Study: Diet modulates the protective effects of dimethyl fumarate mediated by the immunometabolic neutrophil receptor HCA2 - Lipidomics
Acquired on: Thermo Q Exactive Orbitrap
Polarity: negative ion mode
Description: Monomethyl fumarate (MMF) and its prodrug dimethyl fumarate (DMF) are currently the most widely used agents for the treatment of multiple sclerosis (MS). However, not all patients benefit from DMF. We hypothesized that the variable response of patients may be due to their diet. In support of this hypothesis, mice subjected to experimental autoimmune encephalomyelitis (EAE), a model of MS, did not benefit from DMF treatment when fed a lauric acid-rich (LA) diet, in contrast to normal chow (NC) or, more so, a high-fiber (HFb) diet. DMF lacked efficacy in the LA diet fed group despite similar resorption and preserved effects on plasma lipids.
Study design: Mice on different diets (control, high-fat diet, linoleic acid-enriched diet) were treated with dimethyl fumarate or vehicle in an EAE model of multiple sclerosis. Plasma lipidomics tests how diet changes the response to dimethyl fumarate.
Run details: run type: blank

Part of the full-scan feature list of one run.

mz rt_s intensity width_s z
552.724 5 2.1e4 30 -
418.862 5 1.9e4 21 -
422.805 5 1.6e4 17 -
722.667 5 1.5e4 31 -
633.783 5 1.5e4 38 -
654.679 5 1.5e4 34 -
1355.852 6 2.7e4 36 1
334.864 6 2.5e4 20 -
335.862 6 1.6e4 18 -
668.695 6 1.4e4 27 -
642.736 6 1.1e4 24 -
474.781 8 2.7e4 36 -
494.809 9 1.2e4 12 -
1754.830 13 1.2e4 45 -
1586.125 13 1.1e4 9 -
1454.851 14 1.9e4 19 -
982.540 14 9.6e3 24 -
548.820 16 1.2e4 28 -
796.670 17 1.0e4 19 -
647.798 19 9.6e3 29 -
477.778 20 1.7e4 40 -
524.777 20 1.4e4 13 -
1656.834 22 1.7e4 48 -
1466.162 23 1.6e4 27 -
1206.945 23 1.4e4 17 -
517.780 24 1.0e4 21 -
812.631 24 1.0e4 20 -
888.689 26 1.5e4 45 -
1435.970 27 1.2e4 25 -
1453.945 27 1.2e4 38 -
1068.001 27 9.6e3 14 -
1635.956 29 1.2e4 7 -
1680.976 30 1.1e4 19 -
1735.949 35 1.1e4 18 -
352.854 38 1.1e4 16 -
1934.931 40 1.2e4 51 -
1857.812 42 1.0e4 12 -
1781.858 44 1.4e4 24 -
756.773 45 9.5e3 71 -
1405.935 47 1.9e4 103 -
1635.956 47 1.1e4 12 -
1768.960 50 1.3e4 43 -
644.780 50 1.1e4 15 -
1606.960 59 1.3e4 6 -
1466.164 62 1.3e4 35 -
712.711 64 1.1e4 30 -
1554.842 65 1.4e4 24 -
1781.854 71 1.3e4 66 -
1983.929 72 1.1e4 28 -
1456.853 74 1.3e4 7 -
658.740 74 1.1e4 52 -
796.728 75 1.1e4 27 -
810.745 75 1.0e4 27 -
1435.972 75 1.0e4 12 -
597.064 75 9.7e3 13 -
878.732 77 1.0e4 24 -
361.164 78 2.6e4 25 -
598.854 78 2.6e4 9 -
530.867 78 2.0e4 12 -
544.882 78 1.5e4 9 -
666.842 78 1.3e4 9 -
588.899 78 1.3e4 6 -
1306.945 78 1.0e4 27 -
612.870 80 1.5e4 9 -
520.911 80 1.3e4 8 -
504.867 80 1.2e4 9 -
680.858 80 1.2e4 8 -
1256.956 81 1.0e4 12 -
1305.938 83 2.6e4 51 -
1506.967 84 1.2e4 102 -
529.077 84 1.0e4 33 -
466.817 84 1.0e4 27 -
500.784 89 2.0e4 6 -
508.806 89 1.1e4 16 -
1558.936 89 1.1e4 54 -
1406.970 89 9.6e3 29 -
336.859 93 2.6e4 20 -
622.708 93 1.3e4 37 -
554.720 93 1.3e4 17 -
326.830 95 1.8e4 40 -
373.954 98 1.8e4 9 -
383.983 98 1.6e4 15 -
1680.977 99 1.2e4 51 -
1934.934 104 9.6e3 30 -
1606.962 105 1.4e4 20 -
1947.854 105 1.1e4 16 -
1380.997 105 9.6e3 73 -
698.912 110 1.9e4 73 -
1757.820 110 1.2e4 48 -
1554.844 110 1.1e4 61 -
1457.847 110 1.0e4 49 -
616.808 110 1.0e4 9 -
1772.970 110 9.5e3 17 -
1353.854 113 1.2e4 45 -
888.687 116 1.1e4 12 -
2033.925 116 9.7e3 39 -
458.002 117 1.0e4 15 -
447.973 119 1.2e4 11 -
636.723 129 9.6e3 10 -
756.773 129 9.5e3 18 -
1635.958 134 1.1e4 52 -
1305.923 135 2.0e4 24 1
387.157 136 1.3e4 10 -
1355.855 138 1.2e4 11 -
1848.863 139 1.2e4 34 -
318.738 141 2.1e4 63 -
593.162 150 1.5e4 14 1
1680.974 151 1.1e4 15 -
524.850 154 1.2e4 24 -
387.157 169 2.1e4 11 1
1706.957 177 1.0e4 25 -
1680.976 179 1.0e4 37 -
1772.973 181 9.9e3 13 -
1548.882 184 1.4e4 103 -
1947.851 187 1.6e4 87 -
1872.965 187 1.2e4 17 -
1983.930 187 1.1e4 11 -
703.065 191 9.8e3 14 -
1347.890 194 1.4e4 53 -
1481.874 195 1.0e4 21 -
1856.925 205 1.4e4 8 -
1772.971 205 1.2e4 15 -
1353.851 210 1.1e4 19 -
1706.958 211 1.3e4 19 -
1256.957 211 9.5e3 14 -
1458.942 212 1.0e4 13 -
510.882 215 1.2e4 61 -
810.745 215 1.1e4 31 -
1855.809 216 1.6e4 21 -
1506.969 218 1.1e4 37 -
1784.952 222 1.6e4 60 -
1005.969 223 1.1e4 8 -
612.795 224 1.1e4 13 -
658.739 224 9.7e3 19 -
772.814 226 1.0e4 20 -
497.139 227 1.4e4 40 -
722.846 227 1.0e4 34 -
776.817 227 9.6e3 13 -
387.157 228 1.9e4 7 -
534.926 228 1.7e4 19 -
724.800 228 1.0e4 8 -
311.202 230 2.4e4 33 -
698.912 230 2.1e4 31 -
611.127 230 1.5e4 12 -
786.772 230 1.4e4 36 -
602.914 230 1.4e4 20 -
378.154 230 1.3e4 21 -
294.179 230 9.5e3 17 -
565.126 231 1.6e4 11 -
498.171 231 1.5e4 22 -
356.187 231 1.4e4 36 -
724.874 231 1.2e4 19 -
703.063 232 2.4e4 25 1
800.789 232 1.3e4 16 -
578.870 232 1.2e4 24 -
665.051 232 9.8e3 24 -
1648.875 234 2.7e4 12 -
680.058 234 2.7e4 9 1
297.153 234 2.5e4 28 -
529.076 234 1.8e4 49 -
429.151 234 1.8e4 20 -
503.130 234 1.3e4 46 -
558.897 234 1.1e4 20 -
1772.966 235 1.9e4 20 -
353.200 235 1.6e4 28 -
708.829 235 1.6e4 33 -
393.172 235 1.3e4 41 -
406.185 235 1.1e4 25 -
802.816 236 1.2e4 16 -
484.854 236 1.1e4 28 -
666.815 236 1.0e4 14 -
417.211 238 2.5e4 56 -
868.703 238 1.1e4 13 -
379.156 238 1.1e4 19 -
546.809 238 1.1e4 12 -
341.196 238 9.7e3 24 -
756.772 238 9.6e3 10 -
397.226 239 2.2e4 21 -
597.063 239 1.5e4 25 -
678.798 239 1.4e4 15 -
461.088 239 1.3e4 51 -
626.885 239 1.2e4 24 -
557.812 239 9.5e3 20 -
336.859 240 2.2e4 55 -
812.773 240 1.5e4 29 -
620.764 240 1.4e4 10 -
441.253 240 9.9e3 24 -
318.737 240 9.5e3 9 -
337.206 242 1.5e4 28 -
502.138 242 1.2e4 25 -
524.976 242 1.1e4 18 -
381.232 242 1.1e4 55 -
327.180 242 9.5e3 21 -
1748.869 243 2.4e4 16 -
836.744 243 1.8e4 17 -
1180.005 243 1.6e4 9 -
309.174 243 1.4e4 52 -
850.759 243 1.0e4 16 -
1847.860 244 2.8e4 45 -
596.825 244 2.7e4 41 -
312.172 244 1.9e4 32 -
1358.947 244 1.8e4 9 -
810.743 244 1.7e4 33 -
680.784 244 1.6e4 12 -
407.187 244 1.4e4 30 -
425.258 244 1.1e4 13 -
383.102 244 1.0e4 21 -
1686.118 245 2.8e4 15 -
1458.942 245 2.6e4 36 -
1857.914 245 2.3e4 26 -
397.369 245 1.3e4 39 -
600.856 245 1.1e4 29 -
1499.952 247 2.3e4 9 -
530.793 247 2.0e4 72 -
467.447 247 1.4e4 16 -
532.791 247 9.4e3 5 -
1605.925 248 2.5e4 55 -
474.835 248 1.8e4 97 -
340.919 248 1.2e4 8 -
452.849 248 1.1e4 11 -
490.792 249 2.0e4 40 -
1406.956 249 1.7e4 17 -
396.891 249 1.0e4 11 -
1368.984 251 2.5e4 48 -
481.333 252 1.7e4 11 -
981.934 252 1.6e4 36 -
473.283 252 1.3e4 40 -
488.850 254 1.6e4 40 -
401.123 254 9.6e3 17 -
439.416 254 9.6e3 39 -
732.801 255 2.3e4 51 -
714.782 255 1.7e4 12 -
640.769 255 1.5e4 34 -
460.331 255 1.4e4 39 -
748.766 255 1.3e4 17 -
1206.959 255 1.3e4 14 -
487.852 255 1.2e4 27 -
520.837 255 1.0e4 50 -
462.805 256 2.5e4 25 -
680.782 256 1.2e4 11 -
1155.960 258 2.4e4 51 -
1680.974 258 2.3e4 83 -
556.838 258 2.0e4 83 -
1706.954 258 2.0e4 35 -
516.292 258 1.6e4 66 -
557.811 258 1.2e4 19 -
624.826 259 1.5e4 83 -
299.259 259 1.4e4 55 -
576.736 259 1.3e4 21 -
600.778 259 1.3e4 8 -
416.491 259 1.0e4 123 -
1455.845 260 2.8e4 31 -
1257.952 260 2.7e4 34 -
1758.926 260 2.4e4 18 -
1133.983 260 2.3e4 64 -
636.840 260 2.2e4 74 -
742.756 260 2.0e4 62 -
650.260 260 1.8e4 39 -
439.837 260 1.8e4 75 -
521.774 260 1.6e4 32 -
634.781 260 1.5e4 65 -
796.728 260 1.3e4 7 -
316.874 260 1.3e4 59 -
404.922 260 1.1e4 20 -
768.756 262 2.7e4 38 -
1484.966 262 2.6e4 63 -
1005.973 262 2.6e4 34 -
1234.977 262 2.4e4 31 -
666.769 262 2.2e4 102 -
754.740 262 2.1e4 43 -
500.865 262 2.1e4 53 -
538.826 262 1.5e4 68 -
620.765 262 1.4e4 47 -
868.776 262 1.2e4 14 -
377.237 262 1.1e4 63 -
422.922 262 1.0e4 23 -
1772.970 263 2.7e4 46 -
1435.970 263 2.3e4 31 -
646.796 263 2.1e4 29 -
1786.111 263 2.0e4 23 -
836.743 263 1.8e4 9 -
786.772 263 1.6e4 36 -
481.333 263 1.3e4 29 -
535.789 263 1.2e4 11 -
822.729 263 1.1e4 8 -
1757.816 264 2.4e4 14 -
2072.946 264 2.3e4 23 -
1685.858 264 2.0e4 10 -
541.824 264 1.8e4 43 -
676.397 264 1.6e4 74 -
473.836 264 1.6e4 59 -
782.770 264 1.2e4 21 -
514.822 266 2.4e4 80 -
699.050 266 2.2e4 8 -
1657.829 266 2.2e4 52 -
1606.956 266 2.0e4 20 -
1857.916 266 1.9e4 19 -
702.768 266 1.8e4 29 -
484.854 266 1.5e4 11 -
1972.954 267 2.6e4 87 -
568.852 267 2.6e4 25 -
533.025 267 2.5e4 38 -
266.151 267 2.5e4 74 -
1654.838 267 1.8e4 12 -
393.101 267 1.7e4 60 -
1953.809 267 1.7e4 11 -
1465.777 268 2.7e4 13 -
414.338 268 2.2e4 64 -
436.879 268 1.6e4 110 -
340.836 268 1.5e4 68 -
651.341 268 1.4e4 28 -
833.009 268 1.1e4 10 -
341.496 270 1.0e4 28 -
333.136 271 2.1e4 32 -
350.126 271 1.7e4 102 -
384.862 271 1.7e4 58 -
624.970 271 1.4e4 15 -
1499.954 272 2.6e4 48 -
1466.161 272 2.4e4 11 -
598.780 272 2.1e4 72 -
1686.123 272 1.9e4 6 -
1557.836 272 1.7e4 18 -
597.063 272 1.6e4 40 -
656.813 272 1.5e4 52 -
391.493 272 1.4e4 104 -
443.831 272 1.2e4 18 -
366.494 272 1.1e4 60 -
267.144 272 1.1e4 69 -
1872.961 274 2.6e4 49 -
1658.932 274 2.5e4 40 -
542.822 274 2.2e4 82 -
878.731 274 1.6e4 62 -
461.089 274 1.2e4 71 -
419.166 275 2.0e4 41 -
648.366 275 1.5e4 38 -
547.856 275 1.3e4 15 -
756.772 275 1.2e4 14 -
704.828 276 2.1e4 31 -
502.138 276 1.4e4 19 -
411.881 276 1.4e4 118 -
718.785 278 2.1e4 99 -
610.811 278 2.0e4 71 -
1268.991 278 2.0e4 9 -
532.791 278 1.5e4 26 -
258.915 278 1.4e4 63 -
368.892 278 1.3e4 180 -
677.800 278 1.3e4 37 -
524.850 278 1.2e4 13 -
565.097 278 1.2e4 22 -
489.823 278 9.8e3 14 -
707.803 278 9.8e3 7 -
760.801 278 9.7e3 11 -
409.137 279 2.5e4 50 -
826.789 279 1.8e4 64 -
752.745 279 1.1e4 9 -
503.130 279 1.0e4 14 -
664.814 280 2.2e4 148 -
326.830 280 2.0e4 19 -
1380.997 280 1.8e4 16 -
644.724 280 1.3e4 31 -
625.800 280 1.3e4 19 -
1206.958 282 1.8e4 12 -
836.744 282 1.7e4 15 -
474.781 282 1.1e4 20 -
576.736 282 1.1e4 32 -
658.739 283 1.0e4 28 -
758.801 285 2.7e4 159 -
810.744 285 1.5e4 26 -
575.126 285 1.3e4 17 -
524.976 285 1.3e4 54 -
694.872 285 1.2e4 24 -
470.839 285 1.2e4 60 -
375.176 285 1.1e4 50 -
1180.006 287 1.6e4 35 -
711.101 287 1.3e4 26 -
756.739 287 1.2e4 19 -
639.150 287 9.7e3 9 -
1599.948 290 2.4e4 28 -
284.268 290 1.3e4 59 -
640.770 290 1.0e4 96 -
532.869 290 9.8e3 202 -
687.338 293 1.3e4 11 -
668.766 293 9.8e3 16 -
600.856 294 1.1e4 62 -
362.167 294 9.6e3 26 -
822.729 297 1.6e4 43 -
528.837 297 1.4e4 87 -
534.852 297 1.0e4 12 -
1458.942 298 1.4e4 22 -
748.769 298 1.1e4 36 -
422.923 298 1.1e4 19 -
1855.812 299 1.7e4 24 -
746.817 299 1.1e4 11 -
1772.965 301 2.0e4 12 -
379.157 302 1.2e4 30 -
729.179 302 1.1e4 5 -
687.338 302 1.1e4 20 -
665.052 302 9.7e3 22 -
683.070 302 9.6e3 19 -
818.068 303 2.8e4 8 1
